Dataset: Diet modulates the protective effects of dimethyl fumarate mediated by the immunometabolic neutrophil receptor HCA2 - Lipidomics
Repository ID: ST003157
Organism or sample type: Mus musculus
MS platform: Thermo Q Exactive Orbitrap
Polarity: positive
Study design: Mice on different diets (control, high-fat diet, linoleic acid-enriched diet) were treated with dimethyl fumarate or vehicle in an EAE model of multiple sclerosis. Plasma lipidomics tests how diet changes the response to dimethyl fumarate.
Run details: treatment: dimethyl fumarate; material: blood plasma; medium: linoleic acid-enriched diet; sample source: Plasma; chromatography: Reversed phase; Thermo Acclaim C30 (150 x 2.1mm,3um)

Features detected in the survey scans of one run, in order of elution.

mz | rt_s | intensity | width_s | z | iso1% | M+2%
783.594 | 1097 | 5.7e5 | 10 | - | - | -
967.760 | 1097 | 3.8e5 | 17 | - | - | -
762.662 | 1099 | 4.4e6 | 11 | 1 | 53 | 15
674.643 | 1099 | 3.6e6 | 11 | 1 | 45 | 11
922.725 | 1099 | 3.6e5 | 19 | 1 | 62 | 26
652.661 | 1101 | 2.8e6 | 11 | 1 | 48 | 11
846.731 | 1101 | 6.0e5 | 9 | 1 | 52 | -
634.650 | 1101 | 5.5e5 | 11 | 1 | 45 | -
622.650 | 1101 | 3.4e5 | 11 | 1 | 51 | -
755.617 | 1101 | 2.9e5 | 13 | 1 | 59 | -
806.739 | 1101 | 2.4e5 | 9 | 1 | 58 | -
1004.810 | 1101 | 2.3e5 | 11 | 1 | 71 | -
833.584 | 1102 | 3.7e6 | 11 | 1 | 54 | 21
1612.232 | 1102 | 2.3e6 | 9 | 1 | 125 | 69
854.676 | 1102 | 1.8e6 | 13 | 1 | 67 | 20
864.708 | 1102 | 1.6e6 | 11 | 1 | 58 | 18
853.682 | 1102 | 7.9e5 | 13 | - | - | -
713.550 | 1102 | 7.7e5 | 11 | 1 | 47 | 17
777.619 | 1102 | 6.2e5 | 9 | 1 | 59 | 16
840.686 | 1102 | 6.0e5 | 11 | 1 | 71 | 30
1470.268 | 1102 | 5.0e5 | 7 | 1 | 54 | 21
633.522 | 1102 | 4.3e5 | 11 | 1 | 40 | -
645.488 | 1102 | 4.2e5 | 11 | 1 | 60 | -
671.504 | 1102 | 3.7e5 | 9 | 1 | 43 | -
603.441 | 1102 | 3.3e5 | 11 | 1 | 45 | -
750.661 | 1102 | 3.2e5 | 13 | 1 | 47 | 22
535.378 | 1102 | 3.1e5 | 9 | - | - | -
763.604 | 1102 | 3.1e5 | 11 | 1 | 54 | -
659.504 | 1102 | 2.8e5 | 11 | 1 | 58 | -
1562.239 | 1102 | 2.6e5 | 9 | 1 | 136 | 72
739.566 | 1102 | 2.6e5 | 11 | 1 | 59 | -
696.687 | 1102 | 2.5e5 | 13 | 1 | 50 | -
718.669 | 1102 | 2.5e5 | 13 | 1 | 56 | -
1607.278 | 1102 | 2.3e5 | 7 | 1 | 89 | 54
599.555 | 1102 | 2.3e5 | 7 | 1 | 46 | -
869.662 | 1104 | 1.3e6 | 11 | 1 | 54 | 21
699.535 | 1104 | 2.5e5 | 7 | 1 | 52 | -
577.425 | 1104 | 2.4e5 | 11 | - | - | -
591.441 | 1104 | 2.0e5 | 8 | - | - | -
580.904 | 1104 | 1.8e5 | 51 | - | - | -
941.805 | 1106 | 7.3e5 | 22 | 1 | 69 | 25
863.674 | 1106 | 2.1e5 | 10 | - | - | -
1170.854 | 1106 | 1.9e5 | 14 | 1 | 85 | -
968.824 | 1107 | 9.5e5 | 22 | 1 | 36 | -
1481.265 | 1107 | 2.4e5 | 13 | 1 | 102 | 51
686.643 | 1109 | 3.2e6 | 8 | 1 | 49 | 10
646.650 | 1109 | 1.5e6 | 10 | 1 | 45 | 11
687.569 | 1109 | 1.0e6 | 12 | 1 | 49 | -
990.788 | 1109 | 9.8e5 | 14 | 1 | 70 | -
664.661 | 1109 | 8.6e5 | 10 | 1 | 52 | -
1012.771 | 1109 | 5.4e5 | 13 | 1 | 67 | -
1034.753 | 1109 | 3.6e5 | 10 | 1 | 74 | -
1007.817 | 1109 | 2.9e5 | 8 | 1 | 47 | -
1589.260 | 1109 | 2.7e5 | 7 | 1 | 62 | -
282.279 | 1109 | 2.1e5 | 10 | - | - | -
1102.742 | 1109 | 2.0e5 | 8 | 1 | 64 | 38
999.701 | 1109 | 1.9e5 | 10 | - | - | -
740.524 | 1109 | 1.8e5 | 8 | 1 | 44 | -
793.632 | 1111 | 7.3e6 | 9 | 1 | 54 | -
788.676 | 1111 | 6.8e6 | 13 | 1 | 55 | -
809.608 | 1111 | 8.5e5 | 7 | - | - | -
819.647 | 1113 | 9.2e5 | 7 | 1 | 57 | -
709.554 | 1113 | 2.2e5 | 5 | - | - | -
967.822 | 1116 | 1.6e6 | 18 | - | - | -
759.588 | 1118 | 8.1e6 | 14 | 1 | 61 | 21
712.579 | 1118 | 5.3e6 | 11 | 1 | 47 | 13
712.593 | 1118 | 3.7e6 | 14 | - | - | -
738.590 | 1118 | 3.6e6 | 11 | 1 | 60 | -
802.575 | 1118 | 1.4e6 | 14 | 1 | 26 | -
739.607 | 1118 | 1.3e6 | 9 | - | - | -
717.533 | 1118 | 1.2e6 | 14 | - | - | -
854.742 | 1118 | 1.1e6 | 10 | - | - | -
1015.564 | 1118 | 9.7e5 | 11 | - | - | -
860.702 | 1118 | 9.6e5 | 15 | - | - | -
854.577 | 1118 | 9.2e5 | 14 | - | - | -
1506.210 | 1118 | 8.5e5 | 11 | 1 | 134 | -
775.557 | 1118 | 6.5e5 | 15 | - | - | -
1016.803 | 1118 | 5.4e5 | 29 | 1 | 58 | -
1125.523 | 1118 | 5.1e5 | 11 | - | - | -
1157.889 | 1118 | 5.0e5 | 27 | - | - | -
1003.564 | 1118 | 4.2e5 | 14 | - | - | -
353.299 | 1118 | 4.0e5 | 9 | - | - | -
493.424 | 1120 | 1.1e7 | 11 | 1 | 32 | -
733.573 | 1120 | 9.5e6 | 17 | 1 | 50 | 14
1428.184 | 1120 | 4.0e6 | 14 | 1 | 78 | 43
785.586 | 1120 | 4.0e6 | 11 | 1 | 74 | -
721.633 | 1120 | 3.0e6 | 9 | 1 | 67 | -
753.669 | 1120 | 3.0e6 | 14 | - | - | -
1454.198 | 1120 | 3.0e6 | 14 | 1 | 109 | 58
811.600 | 1120 | 2.7e6 | 14 | 1 | 61 | -
1480.204 | 1120 | 2.3e6 | 11 | 1 | 70 | 46
754.663 | 1120 | 2.0e6 | 14 | 1 | 45 | -
780.680 | 1120 | 1.7e6 | 14 | 1 | 34 | -
921.561 | 1120 | 1.6e6 | 14 | 1 | 41 | -
779.688 | 1120 | 1.3e6 | 14 | - | - | -
853.574 | 1120 | 1.0e6 | 14 | - | - | -
947.576 | 1120 | 7.5e5 | 14 | - | - | -
1057.535 | 1120 | 7.4e5 | 14 | - | - | -
801.574 | 1120 | 6.8e5 | 9 | - | - | -
828.592 | 1120 | 6.0e5 | 14 | - | - | -
776.561 | 1120 | 5.8e5 | 14 | - | - | -
752.676 | 1120 | 5.3e5 | 11 | - | - | -
353.048 | 1120 | 5.1e5 | 9 | - | - | -
879.590 | 1120 | 5.0e5 | 11 | - | - | -
1382.174 | 1120 | 4.8e5 | 15 | - | - | -
383.330 | 1120 | 4.6e5 | 17 | - | - | -
265.572 | 1120 | 3.0e5 | 9 | - | - | -
549.486 | 1122 | 5.8e6 | 10 | 1 | 37 | 7
738.729 | 1122 | 3.0e6 | 15 | 1 | 51 | -
840.705 | 1122 | 2.7e6 | 12 | - | - | -
1279.351 | 1122 | 1.4e6 | 7 | - | - | -
989.548 | 1122 | 9.4e5 | 14 | 1 | 73 | -
992.802 | 1122 | 7.1e5 | 15 | - | - | -
1143.366 | 1122 | 6.3e5 | 10 | 1 | 99 | -
813.684 | 1122 | 5.0e5 | 20 | - | - | -
993.838 | 1122 | 3.1e5 | 17 | - | - | -
524.475 | 1125 | 2.6e6 | 9 | - | - | -
465.393 | 1125 | 9.8e5 | 11 | - | - | -
411.346 | 1125 | 5.8e5 | 9 | - | - | -
1490.255 | 1128 | 9.6e6 | 9 | 1 | 104 | 52
1485.301 | 1128 | 1.1e6 | 9 | 1 | 97 | -
1130.870 | 1128 | 1.1e6 | 14 | 1 | 72 | -
577.518 | 1128 | 7.0e5 | 10 | 1 | 25 | -
747.651 | 1128 | 5.6e5 | 8 | - | - | -
769.704 | 1128 | 3.4e5 | 11 | - | - | -
603.532 | 1128 | 2.5e5 | 8 | - | - | -
519.440 | 1130 | 9.9e6 | 12 | 1 | 36 | -
1516.272 | 1130 | 5.9e6 | 8 | 1 | 96 | 47
814.690 | 1130 | 4.8e6 | 10 | 1 | 59 | -
785.606 | 1130 | 4.3e6 | 8 | 1 | 62 | 31
819.646 | 1130 | 2.8e6 | 11 | 1 | 62 | -
636.664 | 1130 | 1.1e6 | 7 | - | - | -
806.695 | 1130 | 8.3e5 | 7 | 1 | 42 | 21
1380.222 | 1130 | 4.8e5 | 7 | 1 | 91 | -
784.585 | 1130 | 3.3e5 | 42 | - | - | -
1328.190 | 1130 | 3.1e5 | 7 | 1 | 91 | -
1567.289 | 1130 | 2.7e5 | 7 | 1 | 123 | -
666.673 | 1130 | 2.5e5 | 8 | 1 | 64 | -
688.656 | 1130 | 2.4e5 | 8 | - | - | -
827.587 | 1130 | 2.0e5 | 7 | - | - | -
1532.243 | 1130 | 1.9e5 | 7 | - | - | -
790.691 | 1131 | 1.1e7 | 15 | 1 | 54 | 16
795.647 | 1131 | 7.2e6 | 32 | 1 | 52 | 16
1542.286 | 1131 | 1.1e6 | 7 | 1 | 98 | 54
575.503 | 1131 | 7.9e5 | 10 | 1 | 41 | -
805.703 | 1131 | 6.3e5 | 7 | - | - | -
491.409 | 1131 | 5.4e5 | 8 | 1 | 34 | -
601.518 | 1131 | 3.3e5 | 8 | 1 | 44 | -
593.586 | 1131 | 3.3e5 | 6 | 1 | 31 | -
835.620 | 1131 | 2.7e5 | 8 | 1 | 77 | -
1406.235 | 1131 | 2.4e5 | 5 | - | - | -
658.645 | 1131 | 2.3e5 | 8 | - | - | -
619.601 | 1131 | 1.9e5 | 8 | - | - | -
633.579 | 1133 | 1.2e6 | 12 | 1 | 45 | -
659.594 | 1133 | 7.2e5 | 17 | 1 | 57 | -
709.553 | 1133 | 2.6e5 | 12 | 1 | 49 | -
685.552 | 1135 | 4.2e5 | 15 | - | - | -
1383.181 | 1136 | 3.6e5 | 7 | 1 | 60 | -
1569.307 | 1136 | 2.7e5 | 12 | 1 | 46 | -
1408.189 | 1136 | 1.9e5 | 12 | 1 | 80 | -
635.538 | 1138 | 8.5e5 | 10 | 1 | 39 | 11
599.503 | 1138 | 2.7e5 | 13 | - | - | -
1459.215 | 1138 | 2.5e5 | 9 | 1 | 78 | 41
832.713 | 1138 | 1.9e5 | 29 | 1 | 47 | -
711.570 | 1140 | 3.5e6 | 9 | 1 | 51 | -
700.659 | 1140 | 7.4e5 | 11 | 1 | 45 | 13
660.666 | 1140 | 4.0e5 | 11 | 1 | 60 | 16
921.696 | 1140 | 2.2e5 | 11 | 1 | 55 | -
916.740 | 1140 | 2.1e5 | 11 | 1 | 65 | -
947.711 | 1140 | 1.8e5 | 15 | 1 | 83 | -
1018.821 | 1142 | 3.6e5 | 15 | 1 | 73 | -
656.582 | 1142 | 2.7e5 | 9 | - | - | -
1040.802 | 1142 | 2.3e5 | 11 | 1 | 65 | -
661.556 | 1142 | 2.3e5 | 14 | 1 | 57 | -
942.758 | 1142 | 2.0e5 | 13 | 1 | 78 | 28
1350.375 | 1144 | 7.6e5 | 10 | 1 | 127 | -
858.732 | 1144 | 6.9e5 | 25 | 1 | 58 | 34
1217.389 | 1144 | 6.5e5 | 10 | 1 | 100 | 71
1106.874 | 1144 | 5.1e5 | 19 | 1 | 80 | 32
1216.389 | 1144 | 4.9e5 | 10 | - | - | -
545.457 | 1144 | 1.8e5 | 29 | - | - | -
481.425 | 1145 | 6.0e5 | 10 | 1 | 33 | -
535.472 | 1145 | 4.7e5 | 12 | 1 | 35 | -
865.689 | 1145 | 4.6e5 | 12 | - | - | -
840.709 | 1147 | 7.3e6 | 10 | 1 | 60 | -
845.664 | 1147 | 6.9e6 | 10 | 1 | 58 | -
731.617 | 1147 | 6.0e6 | 12 | 1 | 47 | 12
866.725 | 1147 | 5.0e6 | 12 | 1 | 58 | -
726.662 | 1147 | 4.8e6 | 12 | 1 | 50 | 13
871.679 | 1147 | 4.6e6 | 12 | 1 | 62 | -
757.632 | 1147 | 3.1e6 | 12 | 1 | 52 | 14
752.677 | 1147 | 3.0e6 | 12 | 1 | 52 | 14
509.457 | 1147 | 1.0e6 | 12 | 1 | 37 | -
861.638 | 1147 | 9.0e5 | 10 | 1 | 58 | -
887.653 | 1147 | 5.9e5 | 12 | 1 | 58 | 28
689.586 | 1147 | 5.6e5 | 18 | 1 | 52 | 15
747.591 | 1147 | 4.4e5 | 12 | 1 | 47 | 16
869.731 | 1147 | 2.6e5 | 14 | 1 | 30 | -
1133.893 | 1147 | 2.4e5 | 25 | 1 | 40 | -
773.607 | 1147 | 2.1e5 | 12 | 1 | 55 | -
